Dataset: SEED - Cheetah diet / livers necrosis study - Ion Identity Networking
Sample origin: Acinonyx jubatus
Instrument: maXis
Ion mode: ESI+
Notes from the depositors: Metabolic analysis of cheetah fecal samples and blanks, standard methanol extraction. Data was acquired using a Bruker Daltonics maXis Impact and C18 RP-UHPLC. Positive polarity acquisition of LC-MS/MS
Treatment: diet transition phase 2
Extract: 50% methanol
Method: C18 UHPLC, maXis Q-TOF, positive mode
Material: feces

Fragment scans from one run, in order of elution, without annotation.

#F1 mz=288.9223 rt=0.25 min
87.0449:11 110.0717:3 116.0689:4 144.1014:8 146.1178:100 147.1201:5 156.0370:4 160.1323:8 163.9697:11 169.9842:4 174.0481:3 175.1181:8 181.9781:8 199.9907:12

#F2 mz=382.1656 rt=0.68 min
84.9600:7 138.0228:5 156.0338:11 174.0456:11 184.0285:85 185.0320:6 192.0555:3 202.0386:100 203.0418:5 220.0497:38 221.0531:4 283.0974:17 301.1086:4

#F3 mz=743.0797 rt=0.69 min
122.0581:13 644.0081:100 645.0133:20 646.0150:4

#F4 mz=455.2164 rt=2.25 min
70.0656:6 116.0702:20 122.0617:8 151.0894:6 195.0764:83 196.0825:6 223.0719:100 224.0730:6 232.1454:7 294.1444:18 375.2023:5

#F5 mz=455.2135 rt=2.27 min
116.0710:16 122.0614:4 166.0525:3 195.0779:68 196.0811:7 213.0852:4 223.0721:100 224.0728:7 232.1456:4 294.1434:7 322.1444:5

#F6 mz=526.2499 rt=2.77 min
116.0693:6 120.0454:10 129.1066:6 173.0930:6 177.0704:4 215.1367:4 232.1412:4 237.0896:18 248.1053:5 266.1130:43 267.1182:6 276.0987:4 284.1234:6 294.1074:100 295.1110:18 296.1139:4 347.1737:8 365.1825:37 366.1779:10 393.1777:18 508.2451:4

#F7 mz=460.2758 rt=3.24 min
72.0826:56 84.0830:50 86.0959:74 116.0693:45 117.0669:54 120.0816:52 129.0999:35 141.1011:37 145.0608:42 171.1137:42 175.1238:33 183.1144:39 185.1658:42 201.1259:100 211.1070:48 211.1452:37 215.1370:34 216.0952:37 228.1328:60 239.0902:44 246.1367:56 263.1396:33

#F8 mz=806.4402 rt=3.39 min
120.0829:17 200.1028:18 229.1307:19 233.1653:33 257.1252:30 283.1418:20 318.1823:39 328.1647:39 404.1953:28 446.2415:19 472.2589:21 475.2333:20 489.2840:30 517.2776:31 528.2780:20 546.2872:36 560.3223:26 588.3149:40 671.3560:20 689.3611:31 788.4290:16 806.4377:100

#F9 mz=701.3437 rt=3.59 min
86.0973:13 104.0534:13 136.0770:6 159.0599:19 189.0759:7 215.1386:6 220.1335:29 222.0945:7 225.1566:8 229.1571:13 245.1870:7 248.1284:18 267.1163:42 275.1426:11 276.0700:7 293.0972:100 294.0984:17 302.1548:9 406.1819:19 407.1809:8 537.2732:8 644.0115:11

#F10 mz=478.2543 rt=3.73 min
85.0288:29 86.0979:5 126.0226:35 129.1036:8 136.0754:10 144.0995:10 149.1313:17 166.1610:5 167.1421:12 169.1369:6 187.1433:6 213.1491:12 229.1575:6 231.1591:15 244.1672:5 269.1736:18 297.1650:11 302.1410:15 320.1540:10 355.2517:6 356.2451:100 357.2462:12

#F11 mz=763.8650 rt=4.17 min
159.0925:21 172.0707:9 189.0874:5 205.0998:11 242.1111:14 301.1142:6 302.1036:6 302.1512:100 303.1543:26 366.1913:7 400.1984:13 410.1778:8 428.1898:10 442.1596:5 470.1408:5 622.0241:8 685.3199:6 699.3328:13 729.3344:15 730.3355:14 731.3424:7

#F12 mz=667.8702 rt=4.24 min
70.0653:9 72.0824:4 169.1332:6 183.1488:5 197.1293:8 211.1431:9 212.1497:3 214.1185:5 217.0768:5 229.1551:100 230.1571:13 308.2023:5 407.2638:6 425.2739:4 549.3232:3 622.0264:23 623.0302:3 635.4171:3 648.2898:3 655.3044:4 666.2827:3

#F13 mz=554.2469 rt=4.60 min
148.0017:1 395.2572:1 398.2062:1 413.2710:2 484.2560:1 500.2223:2 501.2140:1 502.2517:1 518.2249:2 536.2335:11 537.2343:2 538.2393:1 539.2897:1 551.3757:1 552.3068:1 554.2458:100

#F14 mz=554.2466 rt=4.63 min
148.0044:4 342.9973:4 500.2235:5 518.2263:7 536.2342:10 537.2432:5 554.2451:100

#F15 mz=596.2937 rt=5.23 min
180.1010:1 542.2756:1 560.2767:1 576.2723:1 578.2874:8 579.2863:3 594.2064:1 594.2792:14 596.2936:100

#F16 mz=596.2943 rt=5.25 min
180.1015:1 542.2700:2 560.2667:2 561.2746:1 576.2749:1 578.1993:1 578.2832:12 579.2859:4 580.2753:1 581.2938:1 594.2781:5 594.7604:1 596.2939:100

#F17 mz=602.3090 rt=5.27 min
566.2803:6 599.2923:13 600.2960:10 602.3079:100

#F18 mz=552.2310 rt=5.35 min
190.9569:4 215.1824:5 319.1585:5 395.2277:57 396.2297:17 413.2379:91 414.2374:19 415.2458:7 417.1257:4 431.2489:36 432.2512:9 449.2726:5 493.1942:75 494.1980:30 495.1878:13 511.2044:100 512.2055:33 513.2098:11 529.2146:65 530.2139:23 531.2120:6 547.2211:16

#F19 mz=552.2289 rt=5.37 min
357.2784:7 395.2260:82 396.2294:16 397.2465:5 411.2235:5 413.2380:83 414.2414:34 431.2505:36 432.2485:11 449.2580:8 450.2580:5 493.1942:73 494.1967:22 495.1926:7 511.2036:100 512.2048:35 513.2038:8 529.2155:85 530.2171:28 531.2128:7 547.2196:22 548.2297:6

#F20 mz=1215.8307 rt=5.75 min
435.2487:43 436.2527:9 819.5085:73 820.5115:83 821.5200:100 822.5234:41 823.5238:17 824.5291:7 825.5245:44 826.5287:23 827.5313:7 837.5141:4 838.5256:3

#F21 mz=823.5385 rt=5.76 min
355.2638:10 373.2738:11 413.2670:23 429.2420:62 430.2460:44 431.2452:27 435.2484:100 436.2500:24 447.2439:11 465.2566:29 466.2542:12 624.3685:26 624.8708:24 625.3677:14 632.3525:14 787.5082:11 805.5139:52 806.5249:25 819.5042:23 820.5102:56 821.5217:75 823.5325:14

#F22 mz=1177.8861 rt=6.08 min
339.2693:6 357.2797:100 358.2830:27 359.2862:3 375.2899:20 376.2932:5 767.5821:3 785.5922:17 786.5956:9

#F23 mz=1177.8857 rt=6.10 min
339.2693:7 357.2800:100 358.2832:31 359.2864:4 375.2901:21 376.2939:6 767.5824:3 785.5927:17 786.5966:9

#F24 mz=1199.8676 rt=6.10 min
413.2669:15 414.2705:4 415.2828:100 416.2863:26 417.2895:4 433.2932:13 434.2971:3 807.5746:18 808.5781:10

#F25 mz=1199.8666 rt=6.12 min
413.2668:68 414.2703:21 415.2825:100 416.2859:26 417.2895:4 433.2936:13 434.2967:3 807.5743:16 808.5768:8

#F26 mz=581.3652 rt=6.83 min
234.1903:3 581.3655:100

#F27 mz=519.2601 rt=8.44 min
251.0468:5 517.3808:7 519.2615:100

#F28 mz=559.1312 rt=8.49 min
184.8891:2 209.0289:2 223.0629:4 224.0638:2 225.0587:2 226.0622:2 281.0511:2 282.0457:3 283.0513:2 285.0110:3 287.0119:5 299.0622:2 300.0621:2 301.2075:1 302.2220:1 311.2979:1 355.0663:2 356.0576:1 357.0656:5 358.0699:3 373.0950:1 559.1309:100

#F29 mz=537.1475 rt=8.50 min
73.0473:18 91.0580:13 207.0358:9 223.0632:59 225.0437:39 227.0324:9 267.0025:15 267.9986:10 281.0517:11 282.2781:14 285.0097:46 286.0150:9 299.0623:37 300.0645:15 301.0597:7 355.0701:100 356.0678:28 357.0636:18 359.0290:8 363.1733:11 371.1036:10 497.2775:20

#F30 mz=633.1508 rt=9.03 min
167.0557:2 223.0640:2 224.0670:2 225.0497:2 266.9984:1 268.9957:2 283.0481:1 283.2635:2 285.0115:2 287.0078:2 299.0614:3 300.0637:2 301.0608:3 311.2944:2 355.0698:4 356.0737:4 357.0692:7 358.0648:3 359.0312:2 361.0291:1 373.0992:3 633.1498:100

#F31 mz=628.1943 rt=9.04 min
167.0552:10 223.0643:44 224.0679:14 225.0439:22 266.9995:16 268.0039:9 281.0512:18 282.0535:7 285.0112:36 286.0102:8 297.0838:8 299.0627:36 300.0633:10 341.0148:8 355.0708:100 356.0725:34 357.0696:19 358.0733:7 359.0255:17 360.0326:8 361.0244:8 371.1034:22

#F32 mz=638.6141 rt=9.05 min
121.0155:3 283.2641:42 284.2701:9 284.8164:5 309.2821:6 311.2953:54 312.2954:7 475.1977:4 635.1484:100 636.1478:76 636.5894:5 638.6106:24

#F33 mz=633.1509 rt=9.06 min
91.0597:2 223.0630:4 224.0653:3 225.0460:4 225.0600:4 227.0376:2 267.0009:2 283.0474:2 283.2661:2 285.0092:2 287.0063:2 299.0667:4 300.0667:3 301.0595:2 311.2914:2 355.0707:6 356.0711:5 357.0694:10 358.0672:3 361.0252:3 373.0970:2 633.1501:100

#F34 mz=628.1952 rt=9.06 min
73.0479:10 149.0450:10 207.0312:8 223.0640:59 224.0645:10 225.0449:26 266.9998:15 281.0520:18 285.0116:42 286.0101:10 297.0830:7 299.0631:44 300.0642:10 301.0587:7 341.0176:7 355.0703:100 356.0707:37 357.0672:25 359.0280:20 360.0344:9 371.1013:23 429.0873:13

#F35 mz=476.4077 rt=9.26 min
121.0108:5 184.8889:7 249.0733:4 251.0483:5 305.1320:16 361.1915:17 362.1951:5 364.1729:4 473.3210:5 474.3481:5 476.4056:100

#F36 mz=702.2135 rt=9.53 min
149.0446:11 167.0547:8 207.0343:6 223.0641:45 224.0637:11 281.0514:11 285.0087:29 286.0094:9 299.0630:39 300.0641:11 341.0194:24 355.0704:100 356.0707:42 357.0698:20 359.0299:35 360.0309:11 371.1010:27 372.1028:12 373.0952:7 429.0884:20 430.0861:12 431.0902:9

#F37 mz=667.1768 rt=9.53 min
147.0657:16 149.0460:26 167.0547:28 207.0323:11 221.0841:25 225.0439:40 239.0962:16 281.0513:23 285.0107:23 299.0626:23 309.2812:12 311.2961:100 312.2989:32 341.0182:67 342.0165:21 343.0173:14 355.0725:26 359.0292:97 360.0303:20 361.0264:31 429.0861:34 430.0870:15

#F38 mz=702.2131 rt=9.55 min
149.0444:9 223.0644:43 224.0644:10 225.0439:19 266.9994:15 281.0545:17 285.0100:38 297.0836:7 299.0637:40 300.0627:13 341.0176:21 355.0710:100 356.0708:35 357.0688:22 359.0287:35 360.0328:9 361.0270:9 371.1012:28 372.1074:7 429.0883:22 430.0895:8 445.1197:7

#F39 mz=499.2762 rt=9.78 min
369.2756:6 497.3805:10 499.2735:100

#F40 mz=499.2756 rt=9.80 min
184.8898:6 283.2585:5 497.3879:9 499.2732:100

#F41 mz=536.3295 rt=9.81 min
80.9479:6 253.0423:19 254.0417:5 281.2969:21 282.2795:100 283.2832:18 299.3054:17 300.3154:4 309.1057:41 310.1128:6 310.3136:3 327.1134:3 363.7922:4 365.1664:26 366.1692:9 381.8156:3 421.2290:11 499.2713:14 533.3472:4

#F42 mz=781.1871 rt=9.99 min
167.0564:3 223.0647:5 224.0621:2 225.0515:3 267.0000:2 281.0535:2 285.0084:4 299.0621:8 300.0594:2 301.0582:4 355.0704:11 356.0707:9 357.0696:10 358.0680:4 359.0268:5 360.0315:2 361.0251:3 371.1045:3 372.1015:2 373.1010:4 431.0880:3 781.1883:100

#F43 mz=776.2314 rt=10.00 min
73.0475:8 223.0630:31 225.0468:10 266.9970:12 281.0510:21 285.0104:20 297.0828:12 299.0627:41 300.0635:11 301.0612:9 341.0207:19 355.0700:100 356.0699:34 357.0676:17 359.0289:30 371.1001:43 372.1036:13 373.0949:9 429.0905:27 430.0897:9 431.0884:8 445.1207:11

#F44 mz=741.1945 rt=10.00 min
73.0476:17 147.0650:17 149.0449:56 167.0558:21 221.0849:25 225.0426:20 239.0956:35 281.0515:67 282.0507:13 285.0096:13 299.0610:100 300.0623:38 301.0625:19 341.0186:31 344.9785:16 355.0697:30 359.0278:49 360.0294:20 361.0281:11 415.0376:33 416.0386:12 429.0899:12

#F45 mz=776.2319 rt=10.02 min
223.0645:29 225.0432:13 267.0027:9 281.0502:16 285.0134:19 297.0832:12 299.0632:43 300.0636:9 301.0625:8 341.0183:16 355.0707:100 356.0709:39 357.0681:22 359.0300:33 360.0297:11 371.1022:28 372.1020:12 373.0963:8 429.0894:25 430.0943:8 431.0864:9 445.1212:12

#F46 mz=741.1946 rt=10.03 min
73.0480:17 149.0458:28 167.0565:16 221.0848:14 225.0413:18 239.0947:34 240.0981:11 281.0512:44 282.0539:24 299.0623:100 300.0589:28 301.0611:14 341.0208:39 342.0180:11 344.9812:14 355.0691:17 359.0311:51 360.0268:18 415.0376:33 416.0417:14 417.0403:12 429.0896:14

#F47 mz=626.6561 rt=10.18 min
190.9084:4 374.9694:3 395.9767:3 414.9768:3 415.9769:4 456.9935:5 476.9935:3 477.9921:4 478.9879:4 540.0101:6 541.0117:13 542.0110:5 559.0179:7 622.0219:3 623.0311:100 624.0347:64 625.0376:10

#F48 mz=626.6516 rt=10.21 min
190.9010:5 289.9404:4 329.9660:3 332.9611:4 333.9451:3 394.9736:5 414.9811:4 416.9780:3 475.9935:6 477.9911:4 478.9962:9 540.0023:5 541.0139:14 542.0136:7 559.0217:4 623.0311:100 623.3732:3 624.0317:90 625.0336:10

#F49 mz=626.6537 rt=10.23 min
190.9024:7 245.9381:4 283.2614:4 285.0122:3 331.9543:3 352.9574:4 353.9644:3 394.9745:5 415.9693:4 455.9872:4 476.9939:5 478.0073:4 478.9979:7 479.9922:4 540.0012:4 541.0073:15 542.0090:6 559.0153:9 622.0341:6 623.0323:100 624.0344:74 625.0386:11

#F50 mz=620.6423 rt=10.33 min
125.9929:3 269.9359:5 274.9343:4 289.9421:7 290.9298:3 291.9395:4 331.9550:10 351.9602:7 353.9576:4 393.9725:17 395.9675:5 413.9781:12 415.9735:15 455.9881:17 457.9844:7 475.9962:21 477.9897:35 478.9877:5 540.0068:100 541.0082:13 558.0167:31 559.0149:4

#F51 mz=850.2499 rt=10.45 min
149.0448:6 223.0641:18 225.0434:8 267.0000:7 281.0516:11 285.0109:14 297.0806:6 299.0626:29 300.0636:6 341.0189:11 355.0705:100 356.0713:34 357.0680:17 359.0287:30 360.0296:10 371.1015:30 372.1021:11 373.0944:6 429.0882:21 430.0891:11 431.0875:7 445.1227:13

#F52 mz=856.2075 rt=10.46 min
225.0457:7 285.0095:8 287.0036:5 299.0628:9 301.0583:6 341.0164:5 343.0166:5 355.0690:22 356.0714:25 357.0683:28 358.0685:12 359.0226:8 360.0294:7 361.0264:9 371.0980:6 372.1036:8 373.1000:9 374.1020:5 431.0885:5 432.0792:5 447.1206:5 856.2072:100

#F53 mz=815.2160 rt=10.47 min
147.0662:11 149.0456:35 167.0564:32 207.0311:12 221.0835:31 239.0950:54 267.0003:11 281.0511:29 282.0499:10 285.0092:29 299.0616:68 300.0638:12 301.0591:15 341.0177:13 355.0708:100 356.0722:42 357.0728:20 359.0278:36 400.9866:10 415.0412:16 416.0404:9 418.9917:11

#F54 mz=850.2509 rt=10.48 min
73.0484:7 223.0638:23 225.0432:12 266.9963:7 281.0503:16 285.0102:22 297.0830:9 299.0622:31 300.0622:8 341.0198:14 355.0700:100 356.0690:39 357.0682:19 359.0298:29 360.0285:11 371.1024:38 372.1021:11 373.0965:11 429.0895:26 430.0869:13 431.0856:7 445.1196:11

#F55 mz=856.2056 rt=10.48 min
190.9032:17 223.0723:6 281.0568:7 285.0113:9 299.0646:18 300.0605:9 301.0612:13 342.0229:8 355.0677:30 356.0745:28 357.0670:30 358.0707:16 359.0236:9 360.0273:5 361.0288:7 371.1093:6 372.1054:7 373.0953:9 429.0859:6 430.0880:5 431.0886:7 856.2081:100

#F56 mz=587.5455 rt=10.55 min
190.9038:5 229.0080:5 421.2386:8 558.0207:30 585.4835:5 587.5461:100

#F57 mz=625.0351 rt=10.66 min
477.9891:4 540.0065:12 558.0165:4 622.0287:100 623.0321:18

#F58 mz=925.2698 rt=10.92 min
149.0454:7 223.0646:19 266.9989:8 281.0512:11 285.0115:12 299.0623:25 300.0643:8 341.0193:14 342.0182:8 355.0706:100 356.0716:31 357.0697:17 359.0286:26 360.0307:10 371.1004:40 372.1005:18 373.0974:9 429.0894:27 430.0890:14 431.0894:10 445.1196:16 922.0120:11

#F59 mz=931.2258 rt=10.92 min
223.0626:9 224.0628:10 225.0594:7 285.0084:8 299.0643:14 300.0655:14 301.0594:11 355.0738:32 356.0721:33 357.0684:42 358.0678:16 359.0284:8 359.0761:7 361.0298:8 362.0306:7 371.1040:8 372.0970:14 373.0981:17 374.1027:7 431.0879:18 929.2232:100 931.2198:60

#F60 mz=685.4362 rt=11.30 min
685.4352:100

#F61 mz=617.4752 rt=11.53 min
267.9466:3 331.9556:10 393.9676:4 413.9758:5 415.9704:4 455.9890:9 457.9887:3 475.9980:7 477.9913:13 540.0091:38 541.0061:4 558.0145:10 559.5195:100 560.5186:43 561.5161:7 615.5804:13

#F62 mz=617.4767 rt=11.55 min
353.9571:3 393.9697:11 415.9714:6 455.9903:7 457.9749:3 475.9957:5 477.9948:9 540.0026:28 558.0159:13 559.5171:100 560.5180:35 561.5305:11 615.5719:13

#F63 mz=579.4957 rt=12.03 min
82.9438:5 90.9756:7 158.9643:6 170.0279:5 216.9244:5 579.4960:100

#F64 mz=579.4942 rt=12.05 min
80.9475:11 158.9621:8 198.8638:6 206.8965:5 218.9202:6 255.2325:8 579.4941:100
